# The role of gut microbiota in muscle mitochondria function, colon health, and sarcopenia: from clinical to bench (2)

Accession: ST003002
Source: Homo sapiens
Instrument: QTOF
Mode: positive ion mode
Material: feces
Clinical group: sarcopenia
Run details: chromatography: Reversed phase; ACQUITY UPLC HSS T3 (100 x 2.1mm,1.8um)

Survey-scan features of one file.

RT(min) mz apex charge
2.14 145.049 2.1e3 -
2.14 109.028 1.9e3 -
2.16 181.072 2.5e3 -
2.17 213.098 3.3e3 -
2.17 185.103 1.8e3 -
2.17 231.170 1.6e4 1
2.17 245.186 4.2e3 -
2.17 473.106 2.3e3 1
2.18 203.175 1.2e4 1
2.18 457.131 6.4e3 1
2.18 452.176 4.2e3 1
2.21 111.044 1.0e4 1
2.21 225.073 5.4e3 1
2.21 83.050 2.0e3 -
2.21 293.186 1.9e3 1
2.22 196.145 2.4e5 1
2.22 95.061 1.5e4 1
2.22 112.087 1.1e4 1
2.22 387.126 4.3e3 1
2.23 308.197 1.8e3 -
2.24 188.067 2.3e4 1
2.24 385.110 1.2e4 1
2.24 245.088 8.0e3 1
2.24 170.056 5.1e3 -
2.24 267.070 4.8e3 -
2.24 380.154 2.7e3 -
2.24 401.084 2.0e3 -
2.25 222.087 4.1e3 1
2.27 162.055 6.6e3 1
2.27 230.138 2.8e3 1
2.27 230.042 2.5e3 -
2.27 208.060 3.8e3 1
2.28 187.145 1.7e5 1
2.28 209.126 6.9e4 -
2.28 145.134 3.4e4 1
2.28 86.097 1.2e4 1
2.28 128.107 9.3e3 1
2.28 395.262 4.3e3 1
2.28 225.100 2.5e3 -
2.31 229.154 2.6e3 -
2.31 275.110 2.4e3 -
2.32 385.111 3.6e4 1
2.32 380.155 1.3e4 1
2.32 197.067 7.7e3 1
2.32 269.099 6.4e3 1
2.32 111.044 5.9e3 -
2.32 401.084 5.7e3 1
2.32 109.028 3.9e3 -
2.32 127.039 3.1e3 -
2.32 201.075 2.8e3 -
2.32 271.081 2.5e3 -
2.33 306.118 5.7e3 1
2.33 225.076 3.4e3 1
2.33 311.073 3.2e3 -
2.34 187.180 4.5e3 1
2.34 266.124 2.1e3 -
2.35 210.160 7.2e3 1
2.35 387.124 1.8e3 -
2.36 210.129 5.5e3 1
2.36 192.096 5.3e3 -
2.36 193.102 2.8e3 -
2.37 245.150 3.5e3 1
2.37 267.132 2.7e3 1
2.38 261.131 7.2e4 1
2.38 239.149 4.0e4 1
2.38 188.070 7.6e3 1
2.38 277.105 4.9e3 -
2.38 205.097 4.1e3 1
2.38 256.175 3.2e3 -
2.38 318.106 2.2e3 1
2.40 231.170 2.6e3 -
2.41 224.128 7.1e3 1
2.41 153.023 2.3e3 -
2.42 322.212 4.1e3 1
2.42 171.033 3.1e3 -
2.42 231.054 2.5e3 -
2.42 115.075 1.9e3 -
2.42 69.070 1.9e3 -
2.42 222.087 4.1e3 1
2.43 200.047 1.0e4 1
2.43 154.042 8.0e3 1
2.45 279.207 3.3e3 1
2.47 181.072 8.6e3 1
2.47 144.048 6.0e3 1
2.47 459.146 2.4e3 1
2.50 187.181 3.1e5 1
2.50 86.097 1.5e4 1
2.50 385.110 8.5e3 1
2.50 170.154 7.8e3 1
2.50 380.155 5.3e3 1
2.50 103.123 1.7e3 -
2.51 401.084 1.8e3 -
2.53 100.076 8.8e3 1
2.53 196.094 2.3e3 -
2.55 230.129 4.6e3 1
2.56 264.159 4.0e3 -
2.57 314.207 2.3e3 -
2.59 265.118 8.9e3 1
2.59 305.111 4.1e3 1
2.59 386.228 2.0e3 1
2.61 114.092 6.4e3 1
2.62 319.136 2.5e3 1
2.62 245.186 2.3e3 1
2.62 253.068 3.1e4 1
2.62 139.039 2.5e4 1
2.62 269.042 2.9e3 -
2.63 97.029 3.4e3 -
2.63 95.049 1.9e3 -
2.66 283.175 3.1e4 1
2.66 307.202 2.4e3 1
2.66 305.158 7.2e4 1
2.66 300.202 3.3e4 1
2.66 321.131 5.8e3 1
2.68 248.114 5.1e3 1
2.69 215.212 2.4e3 -
2.71 297.145 5.7e4 1
2.71 201.160 2.3e4 1
2.71 223.142 8.7e3 1
2.71 319.127 3.7e3 1
2.71 145.134 2.7e3 -
2.71 213.123 2.6e3 -
2.73 215.081 6.1e3 1
2.75 264.134 1.8e3 -
2.76 114.092 3.6e3 -
2.78 245.186 4.5e3 1
2.78 259.165 2.0e3 -
2.79 174.149 2.6e3 -
2.81 217.191 2.8e3 -
2.81 310.147 4.9e3 1
2.83 256.191 4.0e3 1
2.83 196.097 2.3e3 -
2.85 218.175 3.0e3 -
2.85 309.094 2.2e3 -
2.87 221.165 2.6e4 1
2.88 365.157 3.9e3 1
2.88 311.110 3.3e3 1
2.88 307.176 2.0e3 -
2.89 344.228 4.1e4 1
2.89 349.183 2.9e4 1
2.89 327.201 8.6e3 1
2.91 368.181 4.9e3 1
2.92 234.134 2.2e4 1
2.92 256.116 1.2e4 1
2.94 210.160 4.9e4 1
2.94 95.061 2.6e3 -
2.94 112.087 2.2e3 -
2.95 541.337 1.9e3 1
2.96 114.092 2.0e3 -
2.97 266.175 8.4e3 1
2.98 273.190 1.8e3 -
2.99 195.088 2.4e4 1
2.99 336.228 4.5e3 1
3.00 273.217 5.9e3 1
3.00 245.186 2.4e3 -
3.01 269.149 3.2e3 -
3.01 553.151 3.2e3 1
3.01 185.128 3.1e3 1
3.01 321.094 1.8e3 -
3.03 225.123 5.1e3 1
3.03 241.203 4.4e3 1
3.04 110.065 1.3e4 1
3.04 82.071 2.5e3 -
3.06 229.097 3.7e3 1
3.07 231.113 2.0e4 1
3.07 185.107 9.3e3 -
3.07 158.096 8.9e3 1
3.07 371.227 2.2e3 -
3.07 409.182 2.1e3 1
3.08 388.254 2.5e4 1
3.08 393.209 1.3e4 1
3.08 214.086 2.3e3 -
3.09 275.139 2.5e3 1
3.12 267.084 6.3e3 1
3.12 183.092 4.9e3 1
3.12 153.054 4.1e3 -
3.14 100.076 2.8e3 -
3.17 231.113 4.4e3 -
3.19 266.175 3.7e3 -
3.20 201.197 4.2e4 1
3.22 340.259 4.6e3 1
3.22 241.097 3.2e3 1
3.22 362.241 2.5e3 1
3.23 158.118 1.0e4 1
3.24 432.280 1.6e4 1
3.24 437.235 6.6e3 1
3.25 215.176 1.7e4 1
3.25 237.157 6.4e3 1
3.25 145.134 2.5e3 -
3.27 237.123 1.9e3 -
3.32 235.182 8.9e5 1
3.32 86.097 4.2e4 1
3.33 257.163 2.7e3 1
3.35 249.073 1.8e3 -
3.36 170.117 2.4e3 -
3.37 149.060 3.3e3 -
3.37 191.070 2.0e3 -
3.38 323.110 3.7e4 1
3.38 209.081 9.6e3 1
3.38 339.083 2.9e3 -
3.39 476.306 1.0e4 1
3.39 481.261 4.5e3 1
3.41 321.095 4.2e4 1
3.41 163.076 9.3e3 1
3.41 207.065 1.9e3 -
3.41 337.068 1.9e3 -
3.41 135.081 1.8e3 -
3.42 240.087 3.7e3 -
3.43 183.092 2.1e3 -
3.46 279.207 3.0e3 1
3.48 323.110 3.1e4 1
3.48 209.081 1.1e4 1
3.48 109.065 3.3e3 -
3.48 339.084 2.9e3 1
3.48 318.154 2.7e3 1
3.48 191.070 2.6e3 -
3.50 447.126 1.9e3 1
3.51 520.332 7.3e3 1
3.51 525.287 2.4e3 -
3.52 209.117 1.9e3 -
3.53 146.060 7.2e3 1
3.53 267.120 6.0e3 1
3.53 121.101 2.1e3 -
3.55 193.122 2.0e3 -
3.60 269.175 2.9e3 1
3.63 224.176 9.4e3 1
3.63 564.358 4.5e3 1
3.63 347.233 2.9e3 1
3.63 569.312 2.0e3 1
3.67 170.117 7.1e3 1
3.67 156.102 3.7e3 -
3.67 188.128 3.3e3 1
3.67 138.092 2.3e3 -
3.70 335.233 2.1e3 1
3.70 265.105 2.0e3 -
3.71 186.113 5.4e3 1
3.73 608.384 3.1e3 1
3.73 229.191 1.7e3 -
3.74 174.113 2.4e3 -
3.75 339.155 5.3e3 1
3.76 298.128 3.7e3 1
3.79 226.144 2.8e3 -
3.83 652.409 2.1e3 1
3.84 215.212 2.2e4 1
3.87 385.219 1.8e3 1
3.89 235.107 2.2e3 -
3.89 257.090 1.8e3 -
3.94 404.170 3.2e4 1
3.94 339.191 3.0e3 1
3.94 229.191 1.8e4 1
3.94 251.173 6.6e3 1
3.94 145.134 1.9e3 -
3.99 325.175 8.2e3 1
3.99 347.157 5.0e3 1
4.00 182.081 2.4e3 -
4.00 164.071 2.1e3 -
4.05 349.248 6.1e3 -
4.08 146.060 1.9e4 1
4.08 130.065 3.4e3 -
4.08 375.151 2.1e3 -
4.09 353.171 1.1e4 1
4.12 243.091 2.9e3 1
4.14 359.157 2.5e3 -
4.15 268.118 4.7e4 1
4.15 290.099 2.1e3 -
4.16 286.238 2.4e3 1
4.18 611.343 1.7e4 1
4.18 609.327 2.6e3 1
4.20 140.107 1.0e4 1
4.26 286.238 2.7e3 1
4.29 218.212 1.1e4 1
4.31 637.323 1.0e5 1
4.35 185.115 5.6e4 1
4.35 89.060 3.5e3 -
4.35 107.070 3.4e3 -
4.36 163.133 8.5e3 -
4.36 261.101 3.2e3 1
4.38 353.207 6.7e3 1
4.41 262.237 2.9e3 -
4.42 281.005 5.1e3 1
4.42 408.274 2.9e3 1
4.42 341.280 2.2e3 1
4.43 470.264 1.7e4 1
4.43 339.191 7.2e3 1
4.44 699.357 2.4e4 1
4.44 361.173 1.5e4 1
4.44 182.082 1.3e4 1
4.44 164.071 6.3e3 1
4.44 677.374 2.5e3 -
4.44 136.076 2.0e3 -
4.45 484.301 1.8e3 1
4.47 355.186 2.9e3 1
4.48 367.186 7.3e3 1
4.48 237.154 8.2e4 1
4.48 178.117 2.5e4 1
4.48 177.110 1.1e4 -
4.48 259.135 1.0e4 1
4.48 473.299 7.9e3 1
4.48 363.264 3.4e3 1
4.49 236.147 2.3e3 -
4.50 611.343 1.7e4 1
4.52 314.160 3.1e3 1
4.53 182.082 8.1e3 1
4.53 699.356 7.6e3 1
4.53 361.173 7.5e3 1
4.53 164.071 4.3e3 -
4.53 339.191 2.2e3 1
4.59 305.186 2.8e4 1
4.60 323.196 8.9e3 1
4.60 345.178 6.4e3 1
4.60 168.102 3.0e3 1
4.60 181.024 2.4e3 -
4.60 667.366 2.3e3 1
4.61 319.165 4.0e3 1
4.62 229.141 8.3e3 1
4.63 207.159 5.2e3 1
4.63 420.228 1.3e4 1
4.64 243.206 2.1e3 -
4.65 388.175 2.6e4 1
4.65 369.224 3.5e3 1
4.66 200.129 2.5e3 -
4.66 369.202 1.8e3 -
4.67 591.316 2.2e3 1
4.68 593.333 5.2e4 1
4.72 595.350 1.1e6 1
4.72 633.298 3.3e3 1
4.73 617.330 1.3e4 1
4.78 625.359 1.4e4 1
4.81 321.181 1.1e4 1
4.81 343.163 3.3e3 1
4.81 641.353 1.8e3 -
4.86 212.129 2.3e3 -
4.92 611.343 2.5e3 1
4.93 336.253 5.0e3 1
4.96 625.359 5.6e4 1
4.96 335.196 1.1e4 1
4.96 210.113 8.2e3 1
4.96 389.204 3.2e3 1
4.96 357.178 2.4e3 1
4.98 591.317 1.6e4 1
5.02 185.115 3.4e3 1
5.12 593.333 2.4e4 1
5.14 329.077 2.3e3 -
5.15 307.096 4.1e4 1
5.15 243.134 8.1e3 1
5.17 499.240 1.9e3 1
5.19 609.363 7.6e3 1
5.32 321.180 2.5e3 1
5.32 335.196 1.4e4 1
5.32 210.113 9.9e3 1
5.32 357.178 1.9e3 -
5.33 389.204 6.2e3 1
5.34 246.243 7.1e3 1
5.36 547.327 4.0e3 1
5.37 549.345 3.1e5 1
5.38 571.324 3.4e3 1
5.42 290.269 2.2e3 1
5.44 551.359 5.4e4 1
5.48 579.352 2.0e3 1
5.51 334.274 4.6e3 1
5.52 307.202 4.0e4 1
5.52 329.184 1.1e4 1
5.52 635.376 8.9e3 1
5.52 180.102 4.7e3 1
5.52 323.196 3.1e3 1
5.52 629.389 2.9e3 1
5.52 182.117 2.6e3 -
5.52 305.185 2.5e3 -
5.54 480.313 2.5e3 1
5.58 211.133 3.7e3 1
5.58 379.295 2.2e3 1
5.58 251.125 2.1e3 -
5.61 337.212 6.6e3 1
5.61 359.194 3.4e3 1
5.61 720.350 2.5e3 1
5.61 305.185 5.1e3 1
5.64 128.026 3.2e3 -
5.66 427.266 3.7e3 1
5.70 379.296 1.9e4 1
5.73 511.339 6.2e3 1
5.73 453.336 5.3e3 1
5.73 435.325 2.7e3 1
5.73 383.327 2.3e3 1
5.74 486.369 1.5e4 1
5.78 361.285 3.6e3 1
5.80 226.180 3.5e3 1
5.80 266.173 2.1e3 -
5.81 477.405 4.4e3 1
5.83 429.282 4.6e3 1
5.91 400.357 3.2e4 1
5.95 259.144 6.7e3 1
6.06 277.155 3.0e3 1
6.12 427.266 2.0e3 1
6.22 227.126 1.2e5 1
6.22 87.044 5.0e4 1
6.22 205.143 1.2e4 1
6.22 333.181 2.4e3 1
6.22 303.111 1.9e3 -
6.23 243.099 1.9e3 -
6.30 274.275 1.4e5 1
6.36 511.339 9.7e3 1
